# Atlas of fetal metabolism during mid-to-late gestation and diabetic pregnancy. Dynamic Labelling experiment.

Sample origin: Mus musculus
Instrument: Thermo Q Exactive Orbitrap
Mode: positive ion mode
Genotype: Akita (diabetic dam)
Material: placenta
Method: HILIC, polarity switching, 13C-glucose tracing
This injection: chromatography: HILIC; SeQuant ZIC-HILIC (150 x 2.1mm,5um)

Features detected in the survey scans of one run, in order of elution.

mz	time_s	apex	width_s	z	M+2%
344.8908	706	8.6e3	304	-	-
714.8068	706	8.5e3	34	-	-
202.9330	706	7.0e3	132	-	-
290.8830	706	6.4e3	119	-	-
380.8731	706	6.0e3	65	-	-
266.8959	706	5.0e3	105	-	-
446.8428	706	4.4e3	37	-	-
362.0216	706	4.1e3	112	-	-
264.8882	706	4.0e3	111	-	-
356.8543	706	4.0e3	82	-	-
184.9194	706	3.9e3	166	-	-
415.2094	706	3.7e3	85	-	-
357.9879	706	3.5e3	74	-	-
388.8537	706	3.4e3	61	-	-
197.1167	706	2.8e3	34	-	-
225.1840	706	2.6e3	17	-	-
224.1273	706	2.6e3	24	-	-
256.0580	706	2.6e3	50	-	-
154.1223	706	2.6e3	27	-	-
268.1030	706	2.5e3	27	-	-
101.0792	706	2.4e3	30	-	-
168.9456	709	2.6e4	176	-	-
366.8725	709	1.0e4	122	-	-
224.8805	709	4.2e3	37	-	-
317.9957	709	4.1e3	75	-	-
188.1278	709	3.6e3	166	-	-
253.1788	709	3.2e3	40	-	-
199.0960	709	3.0e3	27	-	-
515.9851	709	3.0e3	30	-	-
262.1427	709	2.6e3	24	-	-
140.0815	709	2.3e3	31	-	-
88.1124	712	2.6e4	30	-	-
316.1870	712	6.9e3	173	-	-
146.9252	712	4.5e3	170	-	-
212.1041	716	1.8e4	130	-	-
266.9136	716	1.0e4	352	-	-
322.8656	716	4.4e3	94	-	-
138.0659	716	3.8e3	206	-	-
212.1114	716	3.7e3	34	-	-
444.8480	716	3.4e3	105	-	-
208.9381	716	2.8e3	17	-	-
335.1562	719	7.3e3	95	-	-
426.8388	719	4.4e3	122	-	-
186.1848	719	3.6e3	98	-	-
234.0888	722	3.0e3	81	-	-
87.0444	722	3.0e3	23	-	-
130.9575	726	3.0e3	98	-	-
152.1066	726	2.6e3	13	-	-
487.2112	729	4.3e4	24	1	-
509.1931	729	1.2e4	20	-	-
531.1748	729	4.1e3	17	-	-
255.2308	729	3.1e3	91	-	-
174.1121	729	2.7e3	27	-	-
151.0498	729	2.6e3	34	-	-
347.1410	732	3.8e4	23	1	-
369.1228	732	1.0e4	23	-	-
163.1073	732	4.1e3	20	-	-
391.1045	732	3.8e3	20	-	-
114.1277	732	2.5e3	23	-	-
265.9174	732	2.4e3	24	-	-
112.1081	736	1.4e4	139	-	-
161.1206	736	1.1e4	13	-	-
124.0868	736	3.5e3	57	-	-
219.9822	736	3.1e3	64	-	-
98.0966	739	2.2e4	27	-	-
372.2146	739	2.0e4	23	-	-
183.1098	739	1.7e4	20	-	-
116.1069	739	1.6e4	30	-	-
205.0918	739	1.5e4	20	-	-
143.1175	739	9.6e3	20	-	-
162.1251	739	9.4e3	20	-	-
212.0769	739	4.1e3	20	-	-
245.0838	739	4.0e3	13	-	-
98.0715	739	3.4e3	81	-	-
338.8683	739	3.1e3	43	-	-
249.1839	739	2.4e3	27	-	-
161.1349	742	9.6e3	23	-	-
140.9587	742	8.7e3	138	-	-
212.1081	742	7.1e3	74	-	-
177.1270	742	3.0e3	50	-	-
212.1269	746	2.8e3	30	-	-
390.8754	746	2.7e3	34	-	-
112.1088	749	1.5e4	47	-	-
292.8751	749	3.5e3	40	-	-
76.0761	749	3.1e3	13	-	-
223.1684	749	3.1e3	67	-	-
197.1166	749	3.1e3	33	-	-
253.1787	749	2.9e3	27	-	-
664.7826	752	3.0e4	30	2	-
117.1022	752	2.0e4	27	-	-
195.1375	752	4.1e3	216	-	-
391.9588	752	4.1e3	145	-	-
196.9664	752	3.8e3	77	-	-
225.1226	752	3.7e3	54	-	-
165.0906	752	3.5e3	43	-	-
317.9958	752	3.1e3	30	-	-
101.0792	752	2.4e3	27	-	-
366.0392	756	4.5e4	17	-	-
304.0651	756	4.1e4	13	-	-
388.0210	756	2.7e4	13	-	-
286.0546	756	1.6e4	13	-	-
103.0867	756	7.1e3	40	-	-
138.0910	756	3.4e3	173	-	-
292.0343	756	2.8e3	30	-	-
206.1514	759	3.9e4	23	2	-
406.2012	759	6.1e3	209	-	-
194.0976	759	5.7e3	30	-	-
421.1716	759	4.6e3	206	-	-
460.8211	759	3.7e3	84	-	-
154.1222	759	2.8e3	47	-	-
121.0283	759	2.7e3	37	-	-
305.8979	766	3.7e3	122	-	-
400.8549	766	3.0e3	30	-	-
371.0222	769	2.7e3	27	-	-
360.8628	773	4.7e3	111	-	-
209.1532	773	3.5e3	206	-	-
184.0898	776	3.3e4	23	-	-
212.1115	776	6.1e3	46	-	-
469.0134	776	4.6e3	16	-	-
202.6466	776	4.6e3	23	-	-
424.1443	776	3.8e3	13	-	-
299.2569	776	3.8e3	135	-	-
225.0896	776	3.0e3	13	-	-
231.0684	779	7.9e4	26	1	-
359.1626	779	5.4e4	13	1	-
112.0758	779	2.7e4	26	-	-
212.1050	779	2.6e4	102	-	-
399.1550	779	2.3e4	16	-	-
207.0500	779	2.0e4	16	-	-
101.1075	779	2.0e4	23	-	-
185.0682	779	1.8e4	16	-	-
527.2495	779	1.6e4	13	-	-
465.1264	779	1.4e4	16	-	-
402.1630	779	1.3e4	23	-	-
363.0452	779	1.2e4	23	-	-
403.0036	779	1.2e4	30	-	-
502.9962	779	1.2e4	23	-	-
423.1813	779	8.6e3	16	-	-
247.0423	779	8.4e3	23	-	-
311.0340	779	8.2e3	23	-	-
111.0918	779	7.2e3	60	-	-
505.1183	779	7.2e3	16	-	-
481.0142	779	6.8e3	16	-	-
152.0676	779	6.4e3	16	-	-
285.0683	779	6.2e3	16	-	-
273.0673	779	5.2e3	20	-	-
333.0159	779	4.2e3	16	-	-
85.0651	779	4.1e3	40	-	-
96.0639	779	3.7e3	103	-	-
88.0774	779	3.5e3	16	-	-
262.1427	779	3.2e3	53	-	-
225.1840	779	3.1e3	33	-	-
152.1066	779	3.0e3	53	-	-
155.0811	779	3.0e3	97	-	-
241.2154	779	3.0e3	86	-	-
104.0726	779	2.9e3	13	-	-
236.0803	779	2.8e3	37	-	-
148.1095	782	3.2e4	20	-	-
297.0399	782	2.5e4	26	-	-
337.0320	782	2.0e4	26	-	-
214.6462	782	1.8e4	26	-	-
385.0271	782	1.4e4	23	-	-
112.1089	782	1.1e4	39	-	-
147.1048	782	9.7e3	20	-	-
131.0830	782	9.2e3	16	-	-
445.1630	782	7.9e3	33	-	-
173.1362	782	4.8e3	212	-	-
129.0908	782	4.6e3	202	-	-
235.1686	782	4.3e3	182	-	-
401.2458	782	4.2e3	196	-	-
170.0917	782	3.4e3	16	-	-
126.0660	782	3.3e3	90	-	-
354.9978	782	3.2e3	20	-	-
171.1200	782	3.1e3	36	-	-
80.0250	782	2.9e3	67	-	-
130.0649	786	3.6e3	161	-	-
128.0704	789	2.2e4	46	-	-
203.1498	789	9.8e3	23	-	-
98.9843	789	4.1e3	49	-	-
136.0866	789	3.3e3	43	-	-
186.2212	789	3.2e3	23	-	-
133.0857	789	3.2e3	104	-	-
234.0884	789	3.1e3	13	-	-
129.1384	792	4.2e3	209	-	-
137.0706	795	4.1e3	209	-	-
160.9010	795	4.1e3	168	-	-
194.0976	795	3.7e3	13	-	-
153.1018	795	3.0e3	23	-	-
185.1279	799	1.6e4	26	-	-
369.2480	799	1.4e4	26	-	-
390.8753	799	3.6e3	20	-	-
376.2576	799	3.0e3	20	-	-
314.1779	799	2.8e3	26	-	-
316.1870	802	5.1e3	17	-	-
138.0909	802	4.6e3	26	-	-
357.2481	806	4.4e4	23	1	-
179.1279	806	4.2e4	23	2	-
340.8805	806	1.1e4	79	-	-
174.1233	806	9.3e3	17	-	-
252.0242	806	8.4e3	277	-	-
144.0426	806	4.3e3	134	-	-
322.9090	809	9.1e3	379	-	-
260.1706	809	7.6e3	20	-	-
381.8787	809	5.1e3	164	-	-
371.0218	809	4.9e3	76	-	-
199.0957	809	4.3e3	59	-	-
179.0896	812	1.7e4	20	-	-
219.1080	812	1.5e4	20	-	-
296.0504	812	7.2e3	201	-	-
175.0899	812	6.1e3	109	-	-
380.8723	812	4.6e3	23	-	-
243.9356	812	4.5e3	171	-	-
213.1840	812	3.9e3	80	-	-
130.0972	815	1.0e5	23	1	5
197.1003	815	7.3e4	20	-	-
386.2052	815	4.4e4	23	1	-
219.0819	815	4.3e4	20	-	-
157.1080	815	3.2e4	26	-	-
70.0648	815	2.0e4	20	-	-
253.0952	815	1.2e4	20	-	-
250.8908	815	1.1e4	49	-	-
325.0456	815	8.5e3	13	-	-
241.0637	815	8.1e3	16	-	-
290.8830	815	6.8e3	33	-	-
444.8458	815	5.6e3	334	-	-
382.8449	815	5.5e3	56	-	-
300.9272	815	4.8e3	305	-	-
228.1223	815	4.4e3	36	-	-
175.1123	819	6.2e4	30	-	-
175.1287	819	2.5e4	16	-	-
104.0964	819	1.9e4	23	-	-
114.1025	819	1.9e4	26	-	-
104.0924	819	1.2e4	30	-	-
104.1232	819	8.6e3	26	-	-
156.1379	819	7.3e3	39	-	-
104.0903	819	5.8e3	26	-	-
305.8980	819	5.6e3	89	-	-
203.1832	819	5.6e3	236	-	-
131.1288	819	5.5e3	26	-	-
105.0700	819	4.9e3	149	-	-
332.1840	819	4.7e3	308	-	-
81.0451	819	4.7e3	63	-	-
130.0649	819	4.5e3	33	-	-
104.1117	822	6.3e4	23	-	-
274.9092	822	2.8e4	142	-	-
278.9020	822	1.4e4	229	-	-
70.0650	822	1.4e4	23	-	-
326.8799	822	9.3e3	59	-	-
175.1033	822	7.3e3	23	-	-
73.0651	822	6.7e3	20	-	-
362.0214	822	6.5e3	36	-	-
515.9846	822	6.0e3	69	-	-
370.2319	822	5.1e3	169	-	-
391.9589	822	4.5e3	262	-	-
393.2841	822	4.0e3	43	-	-
250.9992	822	3.7e3	119	-	-
104.1128	825	4.1e4	23	-	-
304.8983	825	2.2e4	216	-	-
104.0950	825	1.9e4	23	-	-
104.1140	825	1.5e4	26	-	-
104.0988	825	1.4e4	23	-	-
104.1169	825	1.1e4	26	-	-
148.0963	825	9.1e3	43	-	-
391.2826	825	9.0e3	919	-	-
182.0839	825	8.6e3	26	-	-
300.8838	825	8.4e3	166	-	-
104.0224	825	6.8e3	20	-	-
128.0816	825	5.5e3	99	-	-
317.9957	825	5.0e3	132	-	-
388.2524	825	4.9e3	83	-	-
466.8288	825	4.3e3	36	-	-
98.0715	825	4.1e3	285	-	-
240.9175	825	4.0e3	334	-	-
426.8387	828	5.2e3	135	-	-
396.9145	832	1.2e4	262	-	-
151.6252	832	1.1e4	20	-	-
218.9357	832	7.7e3	209	-	-
364.8643	832	6.0e3	115	-	-
303.9019	832	5.6e3	294	-	-
129.9567	832	4.6e3	143	-	-
380.8721	832	4.6e3	23	-	-
193.1581	835	5.1e3	242	-	-
381.8788	835	4.8e3	160	-	-
225.1840	835	4.0e3	27	-	-
87.0444	835	3.7e3	109	-	-
382.8752	838	1.4e4	334	-	-
112.1081	838	1.0e4	113	-	-
112.1162	842	9.7e3	252	-	-
258.1091	842	4.1e3	43	-	-
139.1226	842	3.9e3	140	-	-
96.0640	845	3.6e3	206	-	-
104.0708	848	1.0e5	122	-	-
290.8830	848	4.3e3	133	-	-
338.8684	848	3.7e3	70	-	-
186.1849	848	3.1e3	40	-	-
124.0868	848	3.0e3	23	-	-
153.0654	848	2.9e3	17	-	-
113.1154	852	9.8e4	272	-	-
134.1173	852	6.0e3	27	-	-
146.1172	852	3.9e3	106	-	-
131.0894	852	3.6e3	50	-	-
161.1281	855	5.5e3	69	-	-
148.1159	855	3.8e3	40	-	-
81.0451	855	2.9e3	110	-	-
173.1362	858	5.0e3	464	-	-
241.2154	858	4.1e3	82	-	-
160.9010	858	4.0e3	20	-	-
383.8748	858	3.9e3	107	-	-
369.0215	858	3.8e3	40	-	-
154.1222	858	3.3e3	103	-	-
432.2786	858	2.8e3	33	-	-
212.1051	862	2.2e4	72	-	-
247.1776	862	7.5e3	17	-	-
119.0854	862	7.1e3	297	-	-
316.1870	862	7.0e3	373	-	-
140.0815	862	3.4e3	153	-	-
362.0216	862	3.1e3	83	-	-
245.1487	862	2.9e3	26	-	-
182.1171	862	2.2e3	20	-	-
404.1733	865	1.0e4	36	-	-
123.5941	865	6.4e3	17	-	-
268.1620	865	4.7e3	20	-	-
280.0955	865	4.7e3	301	-	-
290.1698	865	4.2e3	17	-	-
136.1118	865	3.6e3	69	-	-
112.1174	865	3.6e3	117	-	-
253.1788	865	3.3e3	103	-	-
150.0910	865	3.1e3	17	-	-
515.9846	865	3.1e3	27	-	-
168.1015	865	3.1e3	43	-	-
212.0805	868	8.3e3	43	-	-
141.1019	868	3.0e3	40	-	-
144.1128	872	7.6e4	23	1	-
172.1075	872	2.1e4	23	-	-
233.1488	872	2.0e4	26	-	-
265.1107	872	1.4e4	43	-	-
234.1328	872	1.2e4	30	-	-
211.1162	872	1.2e4	23	-	-
400.2213	872	1.0e4	26	-	-
198.1121	872	8.4e3	46	-	-
126.1024	872	7.8e3	26	-	-
215.1383	872	6.4e3	23	-	-
233.0975	872	5.0e3	13	-	-
131.1177	872	4.8e3	56	-	-
147.0761	872	4.3e3	117	-	-
209.0593	872	4.0e3	262	-	-
299.2570	872	3.8e3	153	-	-
184.9194	872	3.5e3	113	-	-
280.2624	872	3.3e3	26	-	-
265.9174	872	2.8e3	33	-	-
130.1224	872	2.7e3	53	-	-
190.1312	875	4.1e4	23	-	-
189.1430	875	1.9e4	23	-	-
189.1412	875	1.6e4	20	-	-
122.0712	875	1.1e4	53	-	-
112.1154	875	6.7e3	288	-	-
152.0702	875	3.9e3	96	-	-
313.9823	875	3.2e3	56	-	-
165.1270	875	3.0e3	76	-	-
255.2308	875	2.9e3	59	-	-
206.0664	875	2.6e3	36	-	-
213.1227	881	3.7e3	314	-	-
214.1792	881	3.4e3	63	-	-
192.1226	888	3.2e3	26	-	-
149.1322	888	2.8e3	43	-	-
132.1017	891	4.1e3	170	-	-
160.9010	895	3.4e3	81	-	-
151.0499	895	2.4e3	23	-	-
85.0652	898	3.1e3	49	-	-
250.9994	898	2.8e3	33	-	-
199.1435	898	2.5e3	23	-	-
252.6637	901	3.5e3	23	-	-
199.1322	901	3.5e3	59	-	-
172.1691	901	3.4e3	90	-	-
334.9595	901	3.0e3	26	-	-
113.0903	901	2.7e3	67	-	-
137.0593	901	2.6e3	46	-	-
544.8047	904	3.4e3	70	-	-
322.8657	908	2.7e3	23	-	-
454.8130	908	2.7e3	73	-	-
186.1849	908	2.6e3	54	-	-
133.0970	911	3.0e3	36	-	-
138.0170	911	2.4e3	33	-	-
356.8905	911	2.4e3	17	-	-
466.8281	914	3.0e3	36	-	-
212.0802	918	8.6e3	71	-	-
141.1019	918	3.4e3	104	-	-
388.2522	918	3.3e3	90	-	-
354.2089	918	2.7e3	13	-	-
212.0861	921	2.4e4	106	-	-
130.1224	921	3.3e3	41	-	-
380.8721	921	3.3e3	56	-	-
136.0867	921	2.8e3	43	-	-
246.9210	921	2.7e3	21	-	-
338.8684	921	2.6e3	37	-	-
200.1277	924	3.3e3	50	-	-
124.0868	924	2.5e3	20	-	-
194.1375	928	3.8e3	44	-	-
453.8719	928	2.9e3	27	-	-
130.0649	931	3.1e3	123	-	-
